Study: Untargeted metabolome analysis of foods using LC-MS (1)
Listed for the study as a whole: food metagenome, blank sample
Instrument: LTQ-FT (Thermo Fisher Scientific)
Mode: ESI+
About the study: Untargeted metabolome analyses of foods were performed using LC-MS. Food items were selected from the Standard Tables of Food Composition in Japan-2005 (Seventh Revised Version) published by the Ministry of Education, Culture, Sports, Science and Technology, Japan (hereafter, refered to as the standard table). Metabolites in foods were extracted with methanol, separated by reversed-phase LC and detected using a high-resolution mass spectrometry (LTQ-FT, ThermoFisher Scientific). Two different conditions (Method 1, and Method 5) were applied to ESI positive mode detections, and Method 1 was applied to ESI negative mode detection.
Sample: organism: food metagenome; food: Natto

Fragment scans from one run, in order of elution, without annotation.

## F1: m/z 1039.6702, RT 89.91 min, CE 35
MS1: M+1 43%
• 443.270 | 5
• 502.371 | 39
• 503.460 | 17
• 520.382 | 100
• 521.479 | 67
• 534.406 | 6
• 535.482 | 9
• 623.255 | 14
• 624.369 | 6
• 680.411 | 4
• 1022.116 | 7
• 1022.825 | 5

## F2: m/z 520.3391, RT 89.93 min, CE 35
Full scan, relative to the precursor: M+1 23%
• 184.101 | 17
• 502.424 | 100

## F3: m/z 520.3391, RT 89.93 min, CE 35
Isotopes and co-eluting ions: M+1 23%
• 184.033 | 18
• 502.437 | 100
• 503.414 | 35

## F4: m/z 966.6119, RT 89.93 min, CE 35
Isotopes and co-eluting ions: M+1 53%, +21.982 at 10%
• 441.351 | 6
• 508.166 | 5
• 526.285 | 8
• 554.429 | 7
• 625.337 | 7
• 667.487 | 8
• 685.501 | 100
• 738.421 | 7
• 807.456 | 9
• 835.524 | 16
• 853.425 | 19
• 948.550 | 45

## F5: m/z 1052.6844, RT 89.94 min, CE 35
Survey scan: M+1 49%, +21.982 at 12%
• 367.930 | 4
• 441.303 | 10
• 442.329 | 5
• 481.150 | 5
• 508.167 | 5
• 554.423 | 7
• 576.207 | 7
• 594.253 | 11
• 595.220 | 10
• 612.436 | 5
• 667.559 | 4
• 668.652 | 4
• 685.415 | 76
• 686.483 | 47
• 694.596 | 6
• 698.611 | 5
• 711.487 | 5
• 807.741 | 8
• 808.579 | 6
• 809.430 | 6
• 824.517 | 8
• 825.613 | 9
• 876.572 | 4
• 893.696 | 5
• 904.477 | 11
• 921.505 | 17
• 922.744 | 20
• 940.528 | 7
• 1017.522 | 18
• 1025.660 | 5
• 1034.676 | 35
• 1035.698 | 100

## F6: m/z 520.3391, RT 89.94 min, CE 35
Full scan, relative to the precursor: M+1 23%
• 184.008 | 14
• 503.578 | 43
• 504.441 | 100

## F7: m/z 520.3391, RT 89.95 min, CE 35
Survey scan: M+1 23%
• 184.006 | 18
• 502.412 | 100
• 503.523 | 41

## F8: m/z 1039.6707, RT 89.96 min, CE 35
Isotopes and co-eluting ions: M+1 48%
• 502.458 | 40
• 503.466 | 36
• 520.435 | 100
• 521.470 | 55
• 534.365 | 8
• 622.953 | 4
• 672.620 | 6
• 686.958 | 4
• 812.591 | 5
• 886.187 | 9
• 1023.118 | 6

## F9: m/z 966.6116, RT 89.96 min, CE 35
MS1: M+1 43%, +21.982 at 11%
• 395.206 | 5
• 413.189 | 5
• 441.343 | 11
• 508.188 | 7
• 526.274 | 13
• 527.484 | 5
• 536.357 | 4
• 554.306 | 12
• 607.329 | 6
• 625.502 | 5
• 667.389 | 8
• 668.539 | 6
• 685.421 | 100
• 686.439 | 48
• 738.543 | 6
• 807.411 | 13
• 808.400 | 10
• 835.442 | 18
• 836.464 | 12
• 853.395 | 19
• 854.519 | 11
• 939.556 | 6
• 948.518 | 43
• 949.543 | 35

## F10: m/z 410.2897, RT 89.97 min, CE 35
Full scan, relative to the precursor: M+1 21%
• 129.977 | 19
• 148.041 | 37
• 245.229 | 10
• 263.146 | 46
• 364.333 | 25
• 374.228 | 6
• 392.348 | 100

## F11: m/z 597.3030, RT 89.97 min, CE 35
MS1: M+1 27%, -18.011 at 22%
• 245.207 | 5
• 260.315 | 8
• 335.168 | 7
• 337.405 | 100
• 352.665 | 5
• 412.128 | 9
• 416.223 | 8
• 486.308 | 7
• 490.749 | 4
• 508.128 | 4
• 546.407 | 6
• 561.354 | 24
• 578.690 | 25
• 579.369 | 42
• 582.565 | 8
• 588.592 | 7

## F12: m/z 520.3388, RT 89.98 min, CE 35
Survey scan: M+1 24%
• 184.042 | 20
• 502.425 | 100
• 503.451 | 49

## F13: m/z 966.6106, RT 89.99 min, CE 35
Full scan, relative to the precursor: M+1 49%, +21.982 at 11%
• 413.117 | 4
• 441.217 | 7
• 442.380 | 8
• 508.231 | 6
• 509.304 | 6
• 526.361 | 11
• 527.307 | 5
• 536.246 | 6
• 554.320 | 5
• 555.456 | 6
• 607.304 | 7
• 608.235 | 6
• 625.340 | 8
• 649.504 | 5
• 667.515 | 14
• 668.538 | 5
• 685.426 | 100
• 686.439 | 86
• 722.532 | 4
• 723.525 | 6
• 738.212 | 7
• 739.496 | 9
• 807.612 | 13
• 808.590 | 11
• 835.378 | 15
• 836.443 | 23
• 853.469 | 19
• 854.577 | 18
• 948.525 | 28
• 949.547 | 46

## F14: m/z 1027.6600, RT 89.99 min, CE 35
• 520.208 | 47
• 565.617 | 32
• 643.226 | 13
• 686.688 | 45
• 710.235 | 71
• 779.931 | 61
• 896.370 | 55
• 900.806 | 38
• 939.757 | 100
• 995.479 | 79
• 1009.683 | 76

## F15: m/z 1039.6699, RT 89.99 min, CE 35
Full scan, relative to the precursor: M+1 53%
• 404.438 | 9
• 502.432 | 75
• 503.557 | 27
• 520.404 | 100
• 521.445 | 76
• 577.317 | 8
• 624.711 | 19
• 810.456 | 5
• 879.516 | 10
• 891.658 | 5
• 1012.833 | 10

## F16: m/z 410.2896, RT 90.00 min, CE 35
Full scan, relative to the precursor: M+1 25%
• 130.002 | 10
• 147.948 | 30
• 245.276 | 19
• 263.189 | 67
• 364.357 | 26
• 374.416 | 5
• 391.752 | 15
• 392.369 | 100

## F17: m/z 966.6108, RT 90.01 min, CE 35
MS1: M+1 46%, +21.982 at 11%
• 441.346 | 10
• 508.286 | 6
• 526.181 | 18
• 527.426 | 7
• 536.240 | 9
• 554.345 | 9
• 555.428 | 8
• 625.374 | 9
• 626.334 | 10
• 667.390 | 5
• 668.523 | 7
• 685.455 | 100
• 686.534 | 75
• 722.722 | 6
• 723.469 | 4
• 738.384 | 8
• 739.470 | 7
• 740.398 | 6
• 807.333 | 10
• 808.517 | 14
• 835.425 | 15
• 836.458 | 20
• 853.509 | 8
• 854.545 | 15
• 939.401 | 4
• 948.519 | 28
• 949.659 | 61

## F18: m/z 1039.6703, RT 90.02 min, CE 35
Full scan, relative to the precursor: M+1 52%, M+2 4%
• 502.557 | 25
• 520.457 | 100
• 534.598 | 5
• 623.438 | 6
• 671.438 | 5
• 685.259 | 10
• 1021.415 | 19

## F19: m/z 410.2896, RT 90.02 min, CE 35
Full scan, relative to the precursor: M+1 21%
• 130.007 | 12
• 147.942 | 26
• 245.295 | 10
• 263.192 | 42
• 364.376 | 20
• 392.256 | 100

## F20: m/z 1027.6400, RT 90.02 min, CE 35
• 322.255 | 5
• 359.086 | 11
• 361.301 | 15
• 442.361 | 10
• 520.774 | 4
• 522.838 | 10
• 524.413 | 14
• 528.405 | 14
• 563.420 | 7
• 635.802 | 5
• 705.545 | 16
• 731.381 | 9
• 767.669 | 7
• 809.667 | 9
• 815.334 | 7
• 914.391 | 10
• 933.022 | 26
• 972.437 | 11
• 992.051 | 13
• 1009.424 | 100
• 1015.456 | 7

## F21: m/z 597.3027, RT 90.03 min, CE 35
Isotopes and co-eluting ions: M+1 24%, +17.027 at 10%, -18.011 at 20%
• 334.978 | 5
• 337.351 | 100
• 370.093 | 4
• 384.382 | 4
• 412.329 | 32
• 426.173 | 14
• 437.759 | 5
• 473.651 | 8
• 491.231 | 4
• 523.566 | 5
• 535.054 | 4
• 560.462 | 9
• 561.453 | 24
• 578.341 | 15
• 579.072 | 47
• 580.367 | 7
• 581.347 | 5
• 582.379 | 6
• 583.442 | 4
• 588.935 | 4

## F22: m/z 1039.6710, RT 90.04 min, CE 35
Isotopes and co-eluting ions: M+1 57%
• 502.474 | 21
• 520.498 | 100
• 623.459 | 11
• 671.707 | 5
• 685.688 | 11
• 686.752 | 11
• 908.622 | 5
• 1021.286 | 13

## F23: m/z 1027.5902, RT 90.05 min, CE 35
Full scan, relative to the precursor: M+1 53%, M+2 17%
• 626.314 | 12
• 728.520 | 100
• 913.355 | 6
• 1008.363 | 16
• 1009.547 | 11

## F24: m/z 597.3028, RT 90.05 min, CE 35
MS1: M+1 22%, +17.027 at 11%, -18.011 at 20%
• 305.123 | 8
• 337.343 | 95
• 338.051 | 10
• 384.390 | 9
• 401.426 | 7
• 411.090 | 8
• 412.291 | 64
• 416.689 | 13
• 426.381 | 19
• 432.767 | 22
• 501.737 | 27
• 509.055 | 6
• 548.716 | 59
• 561.513 | 72
• 571.539 | 14
• 578.856 | 100
• 583.404 | 17

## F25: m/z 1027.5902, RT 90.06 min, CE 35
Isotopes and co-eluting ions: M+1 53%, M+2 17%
• 443.029 | 84
• 573.885 | 100
• 650.467 | 11
• 677.245 | 33
• 687.429 | 41
• 719.706 | 21
• 891.412 | 17
• 897.646 | 11
• 964.555 | 88
• 1010.054 | 21
• 1010.727 | 13

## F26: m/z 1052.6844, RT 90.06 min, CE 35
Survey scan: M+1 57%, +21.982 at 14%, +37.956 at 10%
• 395.414 | 6
• 441.152 | 7
• 459.395 | 8
• 554.908 | 6
• 555.527 | 6
• 577.331 | 6
• 595.455 | 11
• 596.386 | 7
• 613.622 | 5
• 614.686 | 5
• 669.089 | 6
• 676.593 | 14
• 685.442 | 50
• 686.547 | 49
• 687.458 | 63
• 695.540 | 6
• 708.313 | 5
• 711.298 | 5
• 727.109 | 6
• 791.747 | 10
• 808.699 | 7
• 809.643 | 8
• 822.677 | 5
• 825.520 | 12
• 826.504 | 6
• 922.708 | 9
• 923.636 | 18
• 939.571 | 7
• 941.461 | 14
• 1008.712 | 9
• 1017.454 | 6
• 1018.758 | 15
• 1026.367 | 6
• 1034.908 | 9
• 1035.989 | 43
• 1036.794 | 100

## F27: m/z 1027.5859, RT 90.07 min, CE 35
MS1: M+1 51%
• 441.318 | 54
• 467.233 | 39
• 523.349 | 41
• 527.331 | 12
• 550.259 | 27
• 567.570 | 19
• 571.170 | 52
• 582.190 | 35
• 655.680 | 41
• 667.471 | 11
• 698.473 | 47
• 710.642 | 100
• 742.693 | 20
• 775.242 | 43
• 783.821 | 12
• 797.703 | 25
• 805.932 | 61
• 813.495 | 83
• 834.493 | 33
• 893.339 | 62
• 895.566 | 41
• 912.533 | 20
• 964.752 | 51
• 1008.674 | 37
• 1009.599 | 12

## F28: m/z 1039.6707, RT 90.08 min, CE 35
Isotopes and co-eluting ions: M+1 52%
• 502.508 | 35
• 520.432 | 100
• 534.386 | 8
• 623.271 | 12
• 671.302 | 5
• 685.784 | 7
• 686.548 | 7
• 910.276 | 7
• 980.752 | 5
• 1020.892 | 9
• 1021.747 | 7

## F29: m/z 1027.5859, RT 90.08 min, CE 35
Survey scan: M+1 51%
• 386.344 | 21
• 435.254 | 21
• 436.043 | 38
• 456.489 | 65
• 469.316 | 34
• 602.000 | 36
• 643.508 | 8
• 646.131 | 16
• 656.677 | 82
• 669.524 | 29
• 670.420 | 32
• 704.808 | 56
• 722.006 | 27
• 757.597 | 12
• 766.805 | 31
• 782.397 | 20
• 784.269 | 24
• 802.731 | 27
• 816.478 | 36
• 861.470 | 37
• 870.078 | 17
• 875.841 | 12
• 897.257 | 45
• 897.892 | 22
• 950.818 | 38
• 962.680 | 20
• 967.958 | 37
• 972.826 | 18
• 984.678 | 37
• 992.252 | 40
• 1009.829 | 100
• 1010.924 | 53

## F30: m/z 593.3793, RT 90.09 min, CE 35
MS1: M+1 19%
• 384.179 | 13
• 412.289 | 100
• 575.041 | 4

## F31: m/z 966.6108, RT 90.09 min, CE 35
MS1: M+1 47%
• 395.076 | 8
• 414.343 | 5
• 441.187 | 10
• 442.401 | 6
• 509.350 | 7
• 526.223 | 16
• 527.450 | 7
• 528.537 | 9
• 536.579 | 8
• 555.067 | 12
• 590.561 | 6
• 609.465 | 5
• 622.196 | 6
• 626.283 | 10
• 667.528 | 7
• 668.275 | 5
• 678.318 | 7
• 685.547 | 46
• 686.511 | 100
• 687.490 | 92
• 723.416 | 12
• 738.636 | 9
• 740.450 | 10
• 807.283 | 8
• 808.570 | 16
• 809.403 | 10
• 836.554 | 12
• 837.457 | 15
• 852.638 | 5
• 854.556 | 17
• 855.377 | 16
• 869.534 | 7
• 932.513 | 7
• 940.497 | 10
• 949.479 | 29
• 950.528 | 90

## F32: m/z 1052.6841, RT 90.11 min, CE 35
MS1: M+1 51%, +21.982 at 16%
• 441.308 | 4
• 455.394 | 4
• 481.294 | 9
• 554.464 | 5
• 594.397 | 12
• 612.329 | 5
• 667.433 | 8
• 675.446 | 6
• 685.407 | 87
• 693.323 | 12
• 790.254 | 5
• 808.396 | 10
• 824.618 | 8
• 893.451 | 6
• 903.458 | 9
• 921.553 | 20
• 939.515 | 11
• 1016.717 | 15
• 1034.628 | 100

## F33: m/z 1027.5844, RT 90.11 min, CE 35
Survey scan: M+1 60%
• 325.176 | 10
• 468.293 | 42
• 533.764 | 20
• 544.384 | 15
• 570.099 | 23
• 588.387 | 25
• 614.578 | 37
• 657.372 | 22
• 667.665 | 17
• 668.494 | 17
• 671.518 | 29
• 672.493 | 31
• 685.319 | 19
• 710.799 | 14
• 720.405 | 32
• 741.843 | 12
• 764.187 | 37
• 775.382 | 21
• 829.422 | 10
• 862.415 | 41
• 896.676 | 31
• 965.921 | 11
• 968.223 | 12
• 974.408 | 40
• 982.389 | 43
• 984.443 | 19
• 985.990 | 27
• 1008.710 | 100

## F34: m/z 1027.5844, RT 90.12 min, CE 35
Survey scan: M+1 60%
• 446.529 | 16
• 654.611 | 24
• 667.141 | 52
• 673.441 | 22
• 688.392 | 24
• 701.405 | 72
• 705.493 | 23
• 752.389 | 21
• 816.409 | 15
• 866.581 | 100
• 910.688 | 16
• 912.088 | 21
• 915.306 | 57
• 923.626 | 32
• 953.387 | 42
• 983.398 | 49
• 1010.288 | 78

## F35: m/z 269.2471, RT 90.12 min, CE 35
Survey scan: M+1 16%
• 171.135 | 6
• 185.083 | 6
• 199.144 | 7
• 213.150 | 9
• 233.242 | 23
• 251.162 | 100

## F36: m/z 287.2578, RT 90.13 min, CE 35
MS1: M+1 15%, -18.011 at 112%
• 183.959 | 8
• 188.104 | 12
• 211.879 | 5
• 231.053 | 14
• 240.209 | 4
• 252.246 | 5
• 269.225 | 100
• 270.087 | 8
• 271.157 | 14
• 277.802 | 52

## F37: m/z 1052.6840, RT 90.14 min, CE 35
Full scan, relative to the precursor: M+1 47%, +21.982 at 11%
• 441.310 | 7
• 554.306 | 6
• 576.328 | 5
• 594.436 | 10
• 667.503 | 8
• 685.521 | 88
• 693.486 | 5
• 790.515 | 8
• 808.526 | 4
• 824.443 | 12
• 826.335 | 4
• 903.442 | 5
• 921.506 | 21
• 937.738 | 5
• 939.503 | 11
• 1007.157 | 5
• 1016.545 | 17
• 1034.582 | 100

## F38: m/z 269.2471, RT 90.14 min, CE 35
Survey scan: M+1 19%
• 157.081 | 5
• 171.075 | 6
• 185.088 | 9
• 199.057 | 10
• 213.130 | 6
• 233.170 | 22
• 251.169 | 100

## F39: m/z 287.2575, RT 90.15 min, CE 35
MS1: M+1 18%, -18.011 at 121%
• 131.954 | 6
• 160.870 | 4
• 167.027 | 9
• 174.997 | 10
• 203.095 | 7
• 209.095 | 9
• 211.127 | 12
• 214.994 | 8
• 224.933 | 7
• 226.862 | 4
• 241.171 | 5
• 242.040 | 13
• 250.764 | 4
• 256.118 | 9
• 257.122 | 28
• 269.244 | 100

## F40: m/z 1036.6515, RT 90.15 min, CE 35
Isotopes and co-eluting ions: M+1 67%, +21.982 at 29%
• 395.183 | 7
• 423.398 | 7
• 447.353 | 5
• 465.289 | 4
• 508.148 | 6
• 570.032 | 5
• 578.135 | 6
• 596.411 | 5
• 667.477 | 5
• 677.347 | 11
• 685.417 | 100
• 774.296 | 5
• 790.492 | 10
• 792.416 | 12
• 877.405 | 10
• 905.259 | 24
• 905.915 | 5
• 991.573 | 6
• 1000.619 | 6
• 1018.389 | 57
• 1019.069 | 10
